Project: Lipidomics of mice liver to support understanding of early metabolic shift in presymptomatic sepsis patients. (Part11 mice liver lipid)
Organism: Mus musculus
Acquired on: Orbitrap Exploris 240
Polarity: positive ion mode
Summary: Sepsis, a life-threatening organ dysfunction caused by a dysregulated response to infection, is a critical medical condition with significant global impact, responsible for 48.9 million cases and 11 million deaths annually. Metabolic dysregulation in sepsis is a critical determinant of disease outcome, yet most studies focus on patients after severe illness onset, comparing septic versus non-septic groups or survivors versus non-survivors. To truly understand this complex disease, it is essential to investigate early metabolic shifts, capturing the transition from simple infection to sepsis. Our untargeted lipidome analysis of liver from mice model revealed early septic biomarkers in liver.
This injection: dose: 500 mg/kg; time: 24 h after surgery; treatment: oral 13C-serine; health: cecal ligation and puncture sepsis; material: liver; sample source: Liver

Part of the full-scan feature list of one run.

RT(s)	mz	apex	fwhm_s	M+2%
135	440.410	4.2e7	4	5
175	593.158	4.6e6	4	38
175	649.124	3.8e6	4	39
175	628.195	1.8e8	4	42
175	656.226	1.8e7	4	45
175	371.101	1.5e7	4	20
175	223.064	1.0e7	5	-
175	611.168	8.2e6	5	41
175	445.120	4.6e6	4	27
175	670.242	2.5e6	5	54
175	355.070	2.0e6	4	25
175	633.150	1.9e6	3	59
176	202.078	6.2e6	3	-
189	381.298	1.2e7	3	4
189	742.637	1.0e7	3	12
189	801.576	4.5e6	3	14
189	741.640	2.6e6	3	-
189	763.565	1.8e6	5	14
189	739.606	1.8e6	3	-
189	746.595	1.5e6	5	-
189	747.592	5.8e6	5	11
189	443.268	3.4e6	5	3
189	511.256	1.4e6	5	-
190	770.668	1.8e6	5	15
190	798.699	1.7e6	6	16
194	445.120	4.9e6	4	23
194	522.204	4.0e6	4	26
196	468.441	2.3e7	4	6
199	371.316	2.9e6	3	4
200	393.298	1.5e6	3	4
206	723.588	1.9e6	3	12
206	362.298	1.7e6	3	-
214	538.145	4.0e6	4	35
214	521.118	3.3e6	3	34
218	723.588	1.6e6	4	13
221	532.391	3.4e6	4	7
223	540.426	6.2e6	5	-
224	884.543	3.7e6	4	17
224	790.559	2.0e6	10	-
224	702.213	2.7e8	4	50
224	730.245	2.0e7	5	56
224	667.177	3.6e6	4	-
224	744.261	3.5e6	4	46
224	445.120	3.3e6	4	-
224	685.187	3.3e6	3	45
224	668.177	2.7e6	4	-
224	371.101	2.3e6	3	-
224	446.121	2.2e6	3	-
224	669.175	2.0e6	3	22
224	223.063	1.7e6	3	-
225	758.276	3.6e6	5	59
225	723.142	3.5e6	5	53
225	707.169	1.4e6	5	67
226	202.078	7.1e6	5	-
226	203.086	1.9e6	4	-
226	593.158	1.7e6	5	-
235	338.342	2.1e6	5	3
249	596.223	1.2e7	4	35
249	519.139	1.7e6	4	28
261	762.180	1.9e6	7	55
267	552.197	2.2e6	5	32
270	822.482	3.3e6	5	20
270	801.552	3.0e6	5	16
270	829.584	1.8e6	5	17
273	612.163	6.4e6	5	40
285	202.078	6.5e6	5	-
285	741.195	2.7e6	5	60
286	776.232	2.1e8	5	58
286	832.295	3.4e6	5	58
286	797.161	2.9e6	5	-
286	798.162	2.6e6	5	-
286	818.280	2.3e6	5	66
286	799.160	2.3e6	4	37
286	804.264	1.5e7	5	-
286	805.265	1.3e7	5	42
286	203.086	1.4e6	5	-
288	670.467	5.0e6	5	10
288	726.530	5.4e6	5	13
295	762.180	3.5e6	5	59
301	568.457	2.4e6	5	11
305	804.554	2.8e6	7	25
315	780.554	9.6e6	7	17
317	762.180	2.3e6	6	57
321	808.512	2.1e6	6	34
321	804.554	7.0e6	11	18
322	854.569	6.0e6	7	20
325	670.242	1.3e7	5	45
332	876.560	3.7e6	6	19
340	830.569	5.4e7	7	19
342	902.575	3.4e6	6	20
342	852.554	2.8e6	7	21
342	784.514	1.7e6	6	40
343	780.554	6.4e6	7	18
343	762.507	2.5e6	6	16
344	686.182	4.2e6	6	51
345	730.538	4.5e6	7	14
347	804.553	4.3e6	7	-
352	626.216	2.9e6	5	40
356	792.554	3.2e6	7	18
364	788.522	7.1e6	7	17
